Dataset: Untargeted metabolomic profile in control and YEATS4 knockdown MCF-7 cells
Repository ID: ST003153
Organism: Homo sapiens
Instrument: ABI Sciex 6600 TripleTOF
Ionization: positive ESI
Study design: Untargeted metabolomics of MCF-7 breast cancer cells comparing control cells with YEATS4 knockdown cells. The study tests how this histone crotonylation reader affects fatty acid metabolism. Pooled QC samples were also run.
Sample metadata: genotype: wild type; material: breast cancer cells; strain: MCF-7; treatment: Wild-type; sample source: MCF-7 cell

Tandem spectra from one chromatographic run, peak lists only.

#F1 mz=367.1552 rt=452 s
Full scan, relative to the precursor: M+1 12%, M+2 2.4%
86.099: 43
104.109: 164
184.081: 999

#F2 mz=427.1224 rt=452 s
86.096: 148
104.109: 187
184.081: 999
231.046: 54
244.047: 765
350.039: 171
368.047: 163
409.106: 60

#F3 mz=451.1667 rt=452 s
51.945: 200
86.099: 200
90.013: 200
104.111: 200
124.015: 200
129.104: 400
135.052: 200
136.070: 200
137.070: 200
144.080: 200
159.052: 200
159.921: 200
168.146: 200
168.818: 200
177.037: 599
180.799: 200
184.081: 200
198.097: 200
200.936: 599
203.077: 200
206.898: 200
220.259: 200
223.084: 200
244.058: 999
251.106: 400
268.081: 799
350.029: 599
368.056: 400

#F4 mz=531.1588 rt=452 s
184.079: 999

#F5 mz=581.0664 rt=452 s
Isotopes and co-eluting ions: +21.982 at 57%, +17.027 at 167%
95.907: 47
97.032: 999
113.039: 47
176.998: 47
184.081: 206
227.083: 71
258.061: 47
274.994: 47
286.063: 47
292.996: 47
318.729: 47
325.065: 71
405.031: 208
445.042: 47
483.086: 47
490.123: 47
507.160: 47
570.173: 47

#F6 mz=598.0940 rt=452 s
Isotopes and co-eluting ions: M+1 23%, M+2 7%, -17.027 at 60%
97.031: 999
274.982: 94
292.996: 86
307.043: 82
405.026: 625

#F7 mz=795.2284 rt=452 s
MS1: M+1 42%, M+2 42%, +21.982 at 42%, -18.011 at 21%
97.032: 556
184.081: 462
227.077: 58
274.982: 112
292.993: 151
307.048: 71
405.023: 999

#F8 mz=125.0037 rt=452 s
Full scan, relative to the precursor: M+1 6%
40.992: 140
42.035: 327
43.040: 327
44.035: 140
45.039: 327
45.907: 140
46.060: 140
47.014: 140
52.894: 140
54.039: 140
54.979: 140
56.024: 140
57.036: 140
58.932: 140
60.033: 163
61.091: 140
62.966: 163
65.039: 140
70.904: 140
78.100: 163
80.975: 999
83.064: 163
91.937: 163
98.990: 653
101.018: 163
106.074: 163
109.067: 163
110.961: 163

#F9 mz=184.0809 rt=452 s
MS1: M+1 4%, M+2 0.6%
45.035: 117
60.083: 112
71.075: 244
86.099: 844
98.987: 519
104.111: 51
125.005: 999

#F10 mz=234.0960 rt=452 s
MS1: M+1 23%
56.051: 51
60.083: 110
71.076: 312
86.100: 999
98.987: 538
104.109: 96
123.058: 132
125.003: 966
166.066: 41
184.079: 41

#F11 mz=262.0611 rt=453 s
71.076: 50
86.099: 420
158.956: 84
184.974: 999
202.985: 54

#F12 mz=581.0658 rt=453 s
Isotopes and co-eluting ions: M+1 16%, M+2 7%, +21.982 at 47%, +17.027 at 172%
60.085: 52
71.074: 70
86.097: 554
97.030: 561
158.958: 108
166.072: 52
166.964: 52
184.971: 999
202.983: 216
209.059: 52
227.079: 70
244.056: 70
262.057: 70
274.980: 52
405.020: 70

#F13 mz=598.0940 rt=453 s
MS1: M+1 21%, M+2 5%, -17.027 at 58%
97.031: 999
274.980: 106
292.991: 84
307.043: 83
405.026: 714

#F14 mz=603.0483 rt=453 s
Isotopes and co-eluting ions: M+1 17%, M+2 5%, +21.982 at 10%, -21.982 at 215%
97.030: 48
405.029: 85
427.010: 999

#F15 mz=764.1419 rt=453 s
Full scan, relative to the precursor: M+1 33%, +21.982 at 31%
184.079: 999
427.013: 53

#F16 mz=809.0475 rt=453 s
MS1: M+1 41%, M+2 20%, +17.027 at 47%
97.031: 431
184.079: 398
227.073: 47
274.982: 149
292.991: 138
307.041: 117
405.029: 999
484.994: 279
501.052: 50
809.046: 229

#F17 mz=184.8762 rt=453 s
45.034: 54
60.083: 64
61.086: 91
71.075: 45
72.078: 235
87.103: 999
98.989: 531
105.115: 62
125.005: 625
126.009: 334

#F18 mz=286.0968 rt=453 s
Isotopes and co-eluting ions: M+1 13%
57.052: 55
59.072: 55
60.083: 110
61.086: 110
71.075: 83
72.079: 169
80.975: 110
86.097: 543
87.100: 889
98.987: 849
99.995: 55
104.114: 83
105.111: 55
125.003: 805
126.004: 406
167.071: 110
184.973: 110
185.085: 138
206.127: 55
209.010: 999
227.020: 83
268.077: 110

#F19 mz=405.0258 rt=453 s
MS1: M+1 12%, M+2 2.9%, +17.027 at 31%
97.031: 999

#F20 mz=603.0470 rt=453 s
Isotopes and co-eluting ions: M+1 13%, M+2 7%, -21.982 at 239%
97.031: 60
427.007: 999

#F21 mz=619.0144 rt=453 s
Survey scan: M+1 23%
312.934: 136
328.938: 58
363.007: 84
427.010: 560
442.978: 999

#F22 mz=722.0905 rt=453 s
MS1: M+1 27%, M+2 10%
142.031: 999
318.064: 61
405.020: 56
546.054: 399

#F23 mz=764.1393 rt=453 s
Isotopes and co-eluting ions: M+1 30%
184.079: 999

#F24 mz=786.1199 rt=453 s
184.081: 999
530.110: 45
610.077: 55
786.125: 49

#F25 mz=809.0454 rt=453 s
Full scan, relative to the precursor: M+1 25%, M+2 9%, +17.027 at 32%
97.031: 385
227.079: 64
274.978: 78
292.994: 89
307.046: 120
405.020: 999
485.000: 169
501.064: 51

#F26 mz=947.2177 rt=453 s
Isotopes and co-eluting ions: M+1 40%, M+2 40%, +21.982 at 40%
184.083: 61
292.998: 61
367.158: 999
405.026: 152
484.997: 91
809.042: 121

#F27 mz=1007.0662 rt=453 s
52.017: 82
67.000: 82
118.962: 82
134.933: 82
215.928: 82
306.029: 82
309.167: 82
395.327: 82
399.105: 82
405.032: 82
420.097: 82
426.066: 82
427.010: 330
427.114: 165
441.663: 82
475.091: 82
487.780: 82
489.169: 82
526.202: 82
526.557: 82
532.254: 82
603.048: 999
605.293: 82
610.199: 82
751.062: 614
777.257: 165
831.039: 563
1007.064: 412

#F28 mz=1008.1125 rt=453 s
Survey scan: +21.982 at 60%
354.929: 52
427.013: 79
428.056: 999
603.051: 79
604.045: 52
752.087: 79
800.466: 52
832.072: 155
995.231: 52

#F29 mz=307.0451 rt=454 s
53.931: 200
84.048: 999
87.107: 200
97.033: 400
99.987: 200
102.042: 200
104.102: 200
112.024: 200
116.021: 200
130.045: 200
135.035: 200
136.817: 200
140.020: 200
147.825: 200
149.026: 400
162.029: 200
163.031: 200
177.038: 400
179.050: 200
184.083: 200
186.026: 400
187.033: 200
198.151: 200
198.818: 200
223.771: 200
223.960: 200
231.055: 599
243.057: 599

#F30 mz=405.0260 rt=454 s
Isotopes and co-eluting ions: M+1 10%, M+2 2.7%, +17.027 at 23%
97.031: 999

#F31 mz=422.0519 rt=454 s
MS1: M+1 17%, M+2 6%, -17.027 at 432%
97.031: 999

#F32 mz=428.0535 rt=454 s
97.031: 398
136.065: 999
348.084: 112

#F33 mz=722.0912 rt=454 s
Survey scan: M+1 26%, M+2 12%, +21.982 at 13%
44.050: 65
136.064: 258
142.031: 999
318.080: 69
405.021: 94
546.052: 387

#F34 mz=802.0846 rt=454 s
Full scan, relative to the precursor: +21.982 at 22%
80.009: 97
133.079: 48
140.833: 97
142.031: 377
143.873: 48
154.960: 48
184.077: 445
219.103: 48
222.042: 48
265.209: 48
303.669: 48
318.077: 48
336.710: 48
354.972: 48
357.765: 48
360.671: 48
383.827: 48
400.730: 48
405.021: 48
408.922: 48
414.855: 48
417.932: 48
421.061: 48
425.041: 48
426.828: 48
546.078: 410
626.042: 999
802.086: 613

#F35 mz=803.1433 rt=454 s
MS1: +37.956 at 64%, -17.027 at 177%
88.024: 54
134.034: 81
184.091: 54
223.080: 999
405.015: 54
546.085: 81
547.080: 81
626.052: 108
627.041: 135

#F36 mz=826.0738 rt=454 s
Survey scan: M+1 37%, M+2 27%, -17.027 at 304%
97.031: 164
307.041: 63
405.021: 854
484.995: 232
501.052: 78
711.069: 50
809.043: 999

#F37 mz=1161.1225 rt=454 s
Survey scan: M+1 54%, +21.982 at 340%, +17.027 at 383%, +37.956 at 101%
97.033: 77
274.983: 77
292.989: 77
325.063: 77
405.024: 399
419.240: 77
485.004: 116
502.185: 77
538.306: 77
649.103: 77
729.073: 307
809.031: 999
985.070: 77
1042.048: 77
1155.267: 77

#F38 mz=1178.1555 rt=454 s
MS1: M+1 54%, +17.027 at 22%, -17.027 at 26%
405.029: 86
581.058: 45
729.073: 398
809.059: 999
905.121: 97
985.097: 243
1161.140: 80

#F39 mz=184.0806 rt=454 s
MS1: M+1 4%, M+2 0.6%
45.035: 128
60.083: 119
71.076: 273
86.100: 877
98.987: 549
104.111: 59
125.005: 999

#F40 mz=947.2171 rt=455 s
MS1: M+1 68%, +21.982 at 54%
60.083: 159
71.075: 349
86.100: 999
98.989: 553
104.108: 53
125.005: 997
166.070: 54
184.079: 78
367.154: 273

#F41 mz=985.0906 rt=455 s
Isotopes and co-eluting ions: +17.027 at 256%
102.035: 116
142.814: 116
147.069: 116
151.910: 116
174.907: 116
184.087: 177
185.078: 116
224.986: 177
273.703: 116
285.268: 116
292.121: 116
297.037: 116
325.068: 116
344.989: 116
367.159: 872
371.096: 116
405.024: 409
440.471: 116
461.942: 116
484.998: 116
488.766: 116
515.050: 116
581.082: 116
600.807: 116
661.117: 116
664.985: 116
729.156: 232
809.027: 999

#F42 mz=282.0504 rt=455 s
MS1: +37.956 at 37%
60.084: 54
86.100: 248
104.111: 469
118.929: 41
162.952: 999
184.079: 218

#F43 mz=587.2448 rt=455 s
180.093: 999
206.060: 48

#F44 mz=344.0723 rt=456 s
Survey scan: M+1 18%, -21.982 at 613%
89.062: 56
98.986: 471
104.109: 85
124.040: 113
152.036: 540
169.019: 85
170.049: 687
173.134: 56
174.996: 56
184.085: 56
197.021: 113
215.022: 999
240.060: 85
284.054: 85
326.082: 56
327.101: 113
344.073: 696

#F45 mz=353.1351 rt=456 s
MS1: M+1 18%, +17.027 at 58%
86.099: 80
125.002: 40
184.079: 999

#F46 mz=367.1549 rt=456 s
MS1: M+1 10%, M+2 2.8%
104.111: 155
184.081: 999

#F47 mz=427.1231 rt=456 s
86.097: 146
104.109: 136
184.081: 999
244.050: 951
350.034: 192
368.048: 169
409.118: 77

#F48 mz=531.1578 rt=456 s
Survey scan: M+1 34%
86.099: 44
184.081: 999
244.048: 63

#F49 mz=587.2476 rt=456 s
180.095: 999
184.079: 198
206.068: 198
489.091: 53
551.087: 146

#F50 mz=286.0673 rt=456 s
56.053: 127
60.081: 127
71.074: 127
86.101: 316
87.999: 63
104.109: 375
111.899: 63
113.028: 63
115.032: 63
146.991: 190
152.041: 63
154.013: 63
156.035: 63
158.963: 127
160.974: 63
166.057: 127
166.966: 63
176.046: 63
182.996: 127
184.081: 190
184.975: 127
194.053: 253
206.064: 63
209.010: 999
212.067: 127
227.035: 63
235.871: 63
268.098: 127

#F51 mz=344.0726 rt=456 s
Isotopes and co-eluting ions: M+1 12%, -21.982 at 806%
80.976: 66
86.100: 99
88.045: 66
98.987: 132
124.040: 183
152.036: 514
170.051: 545
184.083: 66
197.015: 99
215.024: 999
222.031: 66
240.057: 99
327.080: 66
344.076: 500
